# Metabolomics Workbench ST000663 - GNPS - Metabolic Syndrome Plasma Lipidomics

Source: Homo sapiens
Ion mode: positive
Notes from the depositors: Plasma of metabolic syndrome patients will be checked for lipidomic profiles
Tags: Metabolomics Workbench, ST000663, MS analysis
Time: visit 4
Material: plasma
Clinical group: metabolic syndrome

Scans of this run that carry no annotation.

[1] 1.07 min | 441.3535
119.0883:24 133.0661:100 134.0694:30 170.1049:19 172.9445:25 214.9532:22 233.0022:23 257.0033:12 274.1554:19 276.9456:19 289.1433:63 290.1443:72 298.9626:6 320.9849:20 377.3394:58 381.1942:29 387.3207:7 405.3307:30 423.1345:23 423.3521:23 424.2252:38 441.3596:55

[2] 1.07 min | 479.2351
120.0913:9 418.9426:33 419.1752:100 419.1960:60

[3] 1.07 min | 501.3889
119.0850:16 269.1276:8 445.1447:11 445.1581:16 448.3305:48 501.3895:100

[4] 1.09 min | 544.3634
88.0777:6 88.1129:100 102.1288:5 135.0809:4 161.1504:6 167.9929:8 184.0716:68 185.0758:29 186.0806:12 227.0900:13 376.1848:12 423.1300:13 424.1359:29 424.1558:15 442.1518:20 484.2858:18 484.3068:7 491.3773:18 526.3624:11 527.2612:19 527.3455:18 527.3747:15

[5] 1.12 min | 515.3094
59.0630:20 67.0741:1 100.1099:7 119.0273:18 119.0879:8 120.0865:3 135.0800:2 174.9449:2 216.9515:3 229.1076:1 334.9218:3 394.8651:4 455.2635:6 498.2594:8 515.3160:100

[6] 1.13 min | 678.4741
133.0849:4 133.0952:4 135.0808:1 177.1170:3 184.0777:2 198.2185:3 233.1186:2 398.2144:2 399.2254:5 400.2412:5 572.2506:2 618.0646:3 618.1338:6 618.2593:2 618.2866:3 618.3348:3 661.4434:27 678.4723:100

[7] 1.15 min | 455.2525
59.0631:100 59.0723:13 438.2362:7 455.2522:93

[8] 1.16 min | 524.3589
71.0853:7 89.0627:2 102.1295:13 121.0618:7 133.0851:5 177.1030:25 219.1341:12 339.2926:16 369.3233:8 387.1813:4 433.1472:13 451.1638:38 471.1150:14 471.3318:23 507.3122:19 515.8560:14 524.3596:100

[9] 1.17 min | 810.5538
263.1264:15 397.2002:100 414.2271:5 793.5285:8 810.5546:71

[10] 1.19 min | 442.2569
101.0239:3 107.0841:8 119.0849:16 133.0652:11 134.0662:5 135.0794:11 207.1007:7 263.1270:62 273.1466:8 274.1492:19 275.1532:13 397.1993:100 442.2585:31

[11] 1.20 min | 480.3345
71.0869:15 89.0594:4 121.0651:5 133.0851:4 221.1329:6 223.0720:18 223.0806:6 223.1659:7 225.0442:4 247.2063:15 281.0441:17 291.2237:6 353.2171:7 408.7531:15 420.1840:49 427.3201:18 445.3275:25 463.1641:8 463.1861:5 463.3304:8 471.8241:62 480.3310:100

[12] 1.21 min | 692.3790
119.0865:3 149.0224:25 205.0861:25 263.1281:19 279.1595:77 296.1914:4 397.1997:100 692.3734:6

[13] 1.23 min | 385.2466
59.0625:45 88.1172:4 119.0876:2 133.0611:3 222.9848:8 265.1502:7 265.2380:5 325.1658:5 368.3870:3 385.2484:100

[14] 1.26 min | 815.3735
419.1826:100 815.3661:20

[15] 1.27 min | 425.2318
85.0299:84 133.0622:70 141.0931:44 145.1087:15 149.0220:8 190.9893:9 291.1586:100 352.0927:23 425.2329:75

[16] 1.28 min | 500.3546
89.0643:3 119.0832:17 121.0669:22 133.0846:4 177.1124:13 271.2038:11 311.2560:6 359.2086:54 397.1918:34 415.2087:21 441.2591:71 483.1872:15 483.3278:100 483.3441:22 483.3671:15 500.3521:83

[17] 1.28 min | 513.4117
59.0633:44 59.0785:14 104.1073:25 184.0712:18 263.2435:22 281.2502:30 299.2554:46 317.2618:32 453.1487:19 453.1668:66 453.2284:28 460.3894:100 460.4090:19 478.4049:68 495.1860:40 496.4074:54

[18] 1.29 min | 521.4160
86.0975:3 104.1076:17 105.1108:4 124.9998:6 184.0734:100 185.0760:28 338.2791:3 503.3322:38

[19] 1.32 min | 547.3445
104.1077:4 121.0633:2 122.0692:2 133.0850:6 165.0898:4 177.1122:9 184.0740:11 185.0762:8 186.0764:6 187.0796:3 247.2036:5 292.2449:9 403.2315:12 404.2396:7 502.3521:3 527.3290:4 529.3264:6 529.3564:8 529.3745:3 530.2002:8 530.3724:39 547.3484:100

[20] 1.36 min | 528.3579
104.1107:4 184.0741:32 212.1616:6 251.1889:7 259.2093:9 261.2252:7 279.2300:16 386.2769:8 387.2804:100 468.2777:3 469.2723:6 469.2815:15 475.3822:12 510.2861:52 511.3937:20

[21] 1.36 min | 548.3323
125.0002:4 133.0834:2 184.0727:72 247.2050:2 291.2295:3 292.2347:3 405.2365:4 530.3732:10 531.3798:16 548.3342:100

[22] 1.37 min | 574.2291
83.0489:3 135.0181:2 147.0223:1 176.0104:10 184.0742:6 185.0738:2 186.0721:1 202.0647:1 204.0417:12 274.0836:5 290.0822:3 353.1870:1 353.1941:3 353.2122:1 368.0677:18 515.2811:3 543.3062:2 574.2286:100

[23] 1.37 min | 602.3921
104.1071:9 184.0755:13 303.2111:5 439.2088:3 479.1891:10 486.2812:6 526.3469:8 540.2394:5 542.3082:6 544.3392:100 602.3838:20

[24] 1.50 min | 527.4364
59.0624:21 104.1102:1 133.0856:3 163.1125:2 184.0732:1 219.1707:4 313.2783:1 365.1530:4 386.2781:8 467.2749:2 468.2563:1 468.2805:7 510.3942:5 525.7617:2 527.4326:100

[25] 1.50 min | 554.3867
119.0862:4 184.0724:37 478.3408:6 496.3365:100 519.3904:14

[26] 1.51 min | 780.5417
133.0870:2 177.1157:1 221.1370:1 305.2492:2 313.2735:1 349.2836:1 443.2761:2 496.3441:2 501.3445:1 502.3494:19 502.3968:1 623.3611:1 623.3872:1 763.5162:12 780.5457:100

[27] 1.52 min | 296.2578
59.0524:6 88.0760:6 95.0850:5 101.0590:6 121.0262:6 149.0228:100 166.0047:7 167.0310:9 184.0189:13 205.0875:4 222.1246:5 279.1599:15 279.1769:16 279.2396:8 296.2585:85

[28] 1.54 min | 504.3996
89.0604:4 121.0633:4 133.0861:4 134.0892:4 165.0896:4 166.0932:4 247.2057:3 248.2092:4 291.2294:5 292.2332:5 293.2416:5 360.2060:11 361.2127:19 445.2789:3 486.3521:5 487.3513:100

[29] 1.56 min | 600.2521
59.0589:10 59.0746:3 104.1038:6 203.0056:2 262.0835:6 437.1822:6 437.2029:14 443.2689:8 459.2463:11 479.1913:10 497.2100:6 497.2305:9 518.3031:6 518.3288:12 518.3510:9 538.2747:16 540.2910:9 600.2601:100

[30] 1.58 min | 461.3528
57.0716:4 89.0635:7 119.0825:3 120.0532:3 121.0625:4 122.0646:6 122.0738:10 133.0875:15 134.0910:3 165.0978:4 167.0922:6 210.1228:4 292.2281:7 294.2408:5 316.1843:11 317.1839:47 318.1913:19 401.2304:7 444.3116:4 444.3326:100 461.3538:89

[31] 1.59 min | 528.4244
86.0984:3 88.1127:63 104.1083:10 124.9977:8 145.1052:8 153.1252:4 184.0735:31 213.1495:3 215.1829:4 279.2333:13 313.2649:13 345.3040:6 356.2966:11 387.2882:43 469.2854:9 478.3268:28 488.7720:7 493.3773:5 510.3011:25 511.3348:8 511.3942:7 528.4208:100

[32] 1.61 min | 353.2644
293.1767:100 311.1879:30

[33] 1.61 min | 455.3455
59.0625:40 103.0879:7 313.2707:3 314.2768:100 353.1987:3 455.3424:78

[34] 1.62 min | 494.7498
165.0339:28 183.0411:40 184.0746:12 228.9997:64 419.2760:12 421.2304:17 435.1733:100 476.3736:18 477.2181:65 477.3058:4

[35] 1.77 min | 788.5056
104.1094:1 184.0762:4 327.1910:3 445.1807:3 445.1951:15 448.3396:1 462.2231:2 485.2662:2 504.3134:1 510.3468:3 518.3165:3 518.3328:2 522.3560:1 533.3293:3 541.3362:2 544.3429:10 545.3259:1 684.2137:3 728.3224:12 728.3773:2 730.4566:1 788.5146:100

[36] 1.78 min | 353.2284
133.0643:3 293.1808:67 311.1907:23 335.2973:3 353.2315:100

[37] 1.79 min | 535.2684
59.0624:24 104.1136:5 183.0418:2 184.0700:2 195.0618:2 256.9596:3 293.1743:6 414.9448:10 414.9698:2 432.9550:2 476.2639:1 504.3475:2 517.3830:3 518.2355:2 535.2700:100

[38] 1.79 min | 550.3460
119.0861:47 133.0648:10 135.0800:6 184.0721:41 235.1462:4 237.1648:39 279.1254:12 297.1322:9 309.1353:10 399.2127:7 413.2004:9 533.2874:100 550.3453:72

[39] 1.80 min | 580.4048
104.1063:4 184.0725:17 497.0932:4 504.3466:7 522.3536:100 539.1296:4 580.4036:13

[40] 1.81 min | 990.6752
485.2639:9 522.3513:13 542.5921:4 544.3343:100 990.6785:11

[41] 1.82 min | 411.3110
59.0629:7 71.0890:9 119.0830:10 121.0636:6 133.0661:9 133.1035:21 147.1170:6 149.0230:100 149.0994:11 150.0264:54 152.0269:6 221.1164:10 262.1453:6 271.1553:25 277.1433:12 280.1689:14 293.1793:14 311.1858:20 334.1755:13 351.1916:13 394.2285:60 394.3095:7

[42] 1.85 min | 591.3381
59.0616:11 119.0887:1 311.0579:2 421.2841:1 436.1754:13 489.2513:4 520.4664:1 531.2161:8 531.3231:5 533.3517:6 542.3314:4 573.4504:4 574.4133:1 591.3413:100

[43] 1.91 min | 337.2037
170.9953:4 279.0942:3 319.1940:100 319.2456:4 337.2016:29

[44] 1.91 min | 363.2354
251.0503:16 303.2203:100 321.2320:23 322.1959:10

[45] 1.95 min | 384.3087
57.0748:4 85.1056:3 89.0589:4 93.0691:3 121.0656:16 133.0876:6 139.0750:5 165.0889:17 209.1250:3 227.1301:100 324.1892:10 334.1684:4 367.2275:4 367.2902:17 367.3227:3

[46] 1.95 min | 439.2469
135.0805:8 161.1315:4 207.1010:5 263.1285:6 305.1747:4 319.1953:100 337.2057:19 379.2187:18 439.2473:48

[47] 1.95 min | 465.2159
113.0022:4 131.0873:4 167.0733:12 197.0729:17 207.1168:10 208.1377:4 209.1457:12 213.0495:13 220.1245:30 223.1481:8 225.0656:10 235.1484:100 237.1642:25 259.0122:23 281.1142:6 299.1229:6 313.1329:8 331.1451:44

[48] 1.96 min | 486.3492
104.1069:9 149.0316:5 151.1470:8 153.1272:20 159.0968:8 184.0881:3 427.2746:47 427.2915:21 469.3894:27 486.3510:100

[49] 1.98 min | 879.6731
319.1936:52 337.2036:10 337.2248:3 389.2594:5 458.7516:4 510.3554:4 511.3467:6 549.3110:5 599.4360:100 879.6852:16

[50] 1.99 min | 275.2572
89.0656:29 98.9781:56 113.9479:55 131.9620:9 131.9709:7 136.9300:4 154.9775:84 155.0031:8 157.0215:16 172.9434:16 172.9894:20 174.0048:16 199.1295:13 222.1563:14 223.1292:14 256.9658:100

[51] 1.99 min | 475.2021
215.1415:5 223.0449:13 244.9953:5 321.0291:24 335.1793:14 363.1701:29 377.0895:46 433.1482:100 433.1766:16

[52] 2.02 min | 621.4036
88.1125:4 125.0014:11 184.0722:43 497.1158:21 510.3445:22 561.3925:11 591.3634:17 621.3996:100

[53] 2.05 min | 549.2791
59.0625:22 104.1087:13 119.0857:36 120.0886:22 133.0638:12 184.0753:43 263.1252:9 397.1968:5 398.2012:21 408.7699:6 411.1685:11 412.1854:7 414.7782:12 433.1592:8 435.1682:9 445.1649:6 489.2610:6 490.2448:6 530.3599:6 532.2704:100 532.2992:23 532.3277:8

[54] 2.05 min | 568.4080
104.1071:4 184.0727:12 492.3417:5 510.3537:100 568.4045:13

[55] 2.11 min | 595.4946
184.0732:100 185.0759:20 256.9632:4 279.2325:4 375.3621:6 391.3593:10 405.3724:12 414.9555:13 435.3416:9 475.3084:9 497.0804:8 498.0801:16 508.3766:20 535.3377:4 535.3652:15 541.4594:7 542.4608:17 559.4703:59 560.4759:46 577.4257:8 577.4827:92 595.4937:52

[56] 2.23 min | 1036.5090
119.0849:4 397.1984:6 411.1799:3 531.2728:100 548.2984:38 1036.5056:27

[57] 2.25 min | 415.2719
295.1938:100 313.2036:47 331.2148:4 355.2153:24 373.2257:8

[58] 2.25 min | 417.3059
273.1303:5 279.2212:39 295.1969:68 296.1978:64 297.2013:100 297.2248:20 299.1833:10 313.2059:16 314.2146:10 315.2089:47 375.2791:11 376.2858:11 400.2590:6 417.3043:36

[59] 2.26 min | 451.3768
172.1217:4 295.1902:59 313.2101:22 355.2508:9 373.2599:6 378.0880:6 391.1553:15 391.1895:4 415.3445:12 415.3731:6 416.2774:8 433.3017:8 434.1581:100

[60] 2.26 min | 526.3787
86.0994:2 125.0017:2 184.0732:42 185.0761:18 186.0783:14 327.2025:3 466.3387:2 473.3950:2 508.3626:5 526.3743:100

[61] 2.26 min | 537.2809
104.1061:1 119.0887:2 135.0640:4 184.0745:11 281.0490:3 282.0465:1 403.2039:9 417.1555:2 417.1747:12 435.1604:6 435.2090:1 477.1791:9 477.2117:14 519.4180:13 537.2814:100

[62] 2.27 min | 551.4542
119.0858:9 120.0881:3 237.1644:5 238.1664:5 295.1945:100 297.1336:3 313.2045:41 331.2151:4 534.2888:30

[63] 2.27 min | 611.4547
295.1945:100 313.2036:46 355.2157:9 373.2258:3 551.4331:93 558.4532:3 569.4410:11 576.4672:4 594.4795:4 611.4543:20
